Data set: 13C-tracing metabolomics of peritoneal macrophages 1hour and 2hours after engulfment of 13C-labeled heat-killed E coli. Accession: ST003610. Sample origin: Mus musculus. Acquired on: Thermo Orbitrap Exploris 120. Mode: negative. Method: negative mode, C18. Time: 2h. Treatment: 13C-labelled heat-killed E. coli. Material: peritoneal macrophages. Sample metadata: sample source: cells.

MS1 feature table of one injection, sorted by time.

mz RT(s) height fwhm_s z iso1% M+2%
174.042 212 8.4e4 2 - - -
515.362 212 7.3e4 2 - - -
383.190 212 2.6e5 2 - - -
277.058 212 8.5e4 9 - - -
329.270 213 5.7e5 2 - - -
160.943 213 1.2e5 3 - - -
147.019 213 9.3e4 7 - - -
523.350 213 4.1e5 4 1 37 -
764.524 213 4.0e5 20 - - -
68.174 213 2.7e5 4 - - -
70.816 213 2.4e5 2 - - -
691.537 213 2.0e5 3 1 45 -
589.518 213 1.8e5 2 - - -
791.402 213 1.3e5 3 - - -
411.234 213 1.2e5 10 - - -
717.527 213 1.1e5 2 - - -
793.557 213 9.1e4 4 - - -
582.403 213 7.2e4 2 - - -
144.041 213 7.2e4 2 - - -
344.175 213 6.3e5 22 - - -
347.094 213 6.1e5 52 - - -
589.469 213 5.0e5 4 1 44 -
420.153 213 2.4e5 17 - - -
479.118 213 2.2e5 10 - - -
291.066 213 1.6e5 8 - - -
616.559 213 1.5e5 2 - - -
68.285 213 1.2e5 2 - - -
794.528 213 9.4e4 3 - - -
801.564 213 8.4e4 3 - - -
82.972 213 7.8e4 4 - - -
278.055 214 1.9e5 4 - - -
343.177 214 1.9e5 27 - - -
451.292 214 9.6e4 1 - - -
172.843 214 9.4e4 4 - - -
83.025 214 3.4e5 1 - - -
570.466 214 1.4e5 4 - - -
825.579 214 1.3e5 5 - - -
112.015 214 1.1e5 2 - - -
509.393 214 1.1e5 3 - - -
351.252 214 8.8e4 4 - - -
381.249 214 1.3e5 4 - - -
925.845 214 1.1e5 4 - - -
753.548 214 1.0e5 5 - - -
822.579 214 5.8e5 28 - - -
160.937 214 2.0e5 3 - - -
393.278 214 1.5e5 2 - - -
127.341 214 1.4e5 1 - - -
705.580 214 1.3e5 15 - - -
513.303 214 1.2e5 5 - - -
820.563 214 1.1e5 5 - - -
714.428 214 8.2e4 6 - - -
794.547 215 2.3e5 5 - - -
753.589 215 1.5e5 17 - - -
345.257 215 1.5e5 3 - - -
365.245 215 1.3e5 2 - - -
389.325 215 1.2e5 4 - - -
343.220 215 1.2e5 5 - - -
820.542 215 1.1e5 10 - - -
445.248 215 1.1e5 3 - - -
178.067 215 1.1e5 1 - - -
846.439 215 1.1e5 4 - - -
218.852 215 9.5e4 8 - - -
596.348 215 9.2e4 5 - - -
769.558 215 8.9e4 6 - - -
413.231 215 7.6e4 4 - - -
276.054 215 4.9e5 50 - - -
365.253 215 2.9e5 5 - - -
367.248 215 1.8e5 4 - - -
796.562 215 1.6e5 9 - - -
337.018 215 1.1e5 12 - - -
505.206 215 1.1e5 8 - - -
677.530 215 9.1e4 3 - - -
339.231 215 9.1e4 9 - - -
411.170 215 1.1e5 2 - - -
899.493 215 1.0e5 2 - - -
125.900 215 9.8e4 4 - - -
806.584 215 7.5e4 4 - - -
309.280 215 5.4e5 2 1 20 -
828.568 215 5.0e5 35 - - -
365.250 215 3.7e5 11 - - -
278.050 215 2.4e5 10 - - -
91.317 215 1.8e5 4 - - -
682.546 215 1.3e5 2 - - -
767.520 215 1.1e5 3 - - -
343.181 215 9.5e4 2 - - -
680.973 215 8.2e4 2 - - -
153.871 215 7.8e4 5 - - -
774.636 215 7.3e4 2 - - -
337.234 216 2.1e5 20 - - -
699.478 216 1.3e5 3 - - -
725.533 216 8.4e4 5 - - -
572.482 216 1.1e5 5 - - -
729.563 216 9.9e4 2 - - -
845.631 216 9.5e4 6 - - -
588.360 216 7.7e4 2 - - -
369.268 216 3.8e5 6 - - -
509.385 216 3.1e5 7 - - -
737.516 216 2.4e5 8 - - -
759.509 216 1.8e5 9 - - -
846.561 216 1.6e5 18 1 41 -
795.551 216 1.1e5 29 - - -
160.911 216 1.0e5 3 - - -
349.073 216 9.5e4 8 - - -
419.169 216 9.1e4 2 - - -
342.173 217 6.8e5 26 - - -
127.341 217 1.5e5 8 - - -
160.943 217 1.3e5 6 - - -
680.471 217 1.1e5 2 - - -
850.469 217 1.1e5 3 - - -
819.616 217 7.9e4 2 - - -
395.239 217 7.7e4 2 - - -
217.854 217 3.9e5 11 - - -
222.125 217 9.8e4 2 - - -
345.175 217 7.7e4 2 - - -
389.293 217 1.8e5 2 - - -
110.899 217 1.6e5 10 - - -
631.365 217 8.5e4 4 - - -
381.260 218 2.6e5 21 - - -
774.544 218 1.7e5 9 - - -
591.333 218 1.3e5 6 - - -
365.238 218 9.5e4 16 - - -
389.331 218 8.8e4 4 - - -
846.621 218 8.8e4 2 - - -
673.463 218 8.5e4 2 - - -
703.598 218 7.6e4 3 - - -
747.517 218 6.0e5 16 - - -
345.168 218 3.3e5 21 - - -
822.651 218 3.1e5 4 - - -
509.387 218 2.8e5 6 - - -
75.284 218 2.6e5 12 - - -
91.317 218 1.8e5 3 - - -
381.240 218 1.5e5 8 - - -
711.981 218 1.2e5 2 - - -
791.403 218 1.0e5 4 - - -
551.363 218 9.2e4 3 - - -
752.588 218 3.7e5 24 - - -
757.524 218 3.5e5 28 1 56 -
393.278 218 1.4e5 4 - - -
367.249 218 1.3e5 2 - - -
929.606 218 9.8e4 5 1 78 -
665.317 218 7.4e4 2 - - -
682.591 218 2.1e5 10 - - -
824.647 218 1.8e5 6 - - -
611.384 218 1.7e5 9 - - -
365.245 218 1.4e5 5 - - -
734.436 218 1.2e5 4 - - -
511.334 218 1.2e5 4 - - -
846.438 218 1.0e5 2 - - -
293.176 218 7.9e4 2 - - -
313.115 218 7.6e4 3 - - -
525.201 219 2.0e5 6 - - -
151.874 219 1.2e5 5 - - -
797.555 219 1.4e5 8 - - -
402.142 219 1.1e5 5 - - -
837.486 219 9.4e4 8 - - -
420.153 219 2.1e5 7 - - -
654.462 220 6.1e5 58 - - -
214.859 220 2.1e5 7 - - -
389.287 220 9.5e4 5 - - -
699.516 220 8.7e4 5 - - -
681.548 220 2.7e5 2 - - -
843.551 220 2.0e5 9 - - -
734.535 220 1.2e5 2 - - -
125.900 220 1.1e5 3 - - -
281.249 220 9.2e4 3 - - -
872.695 220 7.2e4 2 - - -
823.582 220 3.2e5 14 - - -
112.015 220 9.7e4 5 - - -
521.219 220 9.5e4 2 - - -
831.568 220 8.5e4 1 - - -
311.982 220 7.6e4 4 - - -
569.314 220 7.6e4 2 - - -
820.563 221 1.1e5 5 - - -
395.239 221 7.9e4 2 - - -
521.398 221 1.2e5 3 - - -
411.288 221 8.5e4 4 - - -
572.482 221 8.4e4 2 - - -
99.926 221 3.7e5 33 - - -
453.271 221 2.4e5 5 - - -
159.942 221 1.9e5 14 - - -
341.044 221 1.4e5 3 - - -
868.563 221 1.1e5 12 - - -
256.846 221 7.8e4 3 - - -
802.552 221 4.2e5 30 - - -
842.548 221 3.8e5 12 - - -
738.629 221 3.5e5 3 - - -
824.576 221 2.2e5 14 - - -
780.568 221 2.2e5 4 1 54 -
268.059 221 1.7e5 8 - - -
762.508 221 1.6e5 4 - - -
147.959 221 1.1e5 26 - - -
683.594 221 1.1e5 8 - - -
83.025 222 4.1e5 1 - - -
535.413 222 3.2e5 9 - - -
829.572 222 2.7e5 31 - - -
392.317 222 1.3e5 11 - - -
845.632 222 1.2e5 2 - - -
698.973 222 9.0e4 2 - - -
89.024 222 5.6e5 1 - - -
87.009 222 2.4e5 5 - - -
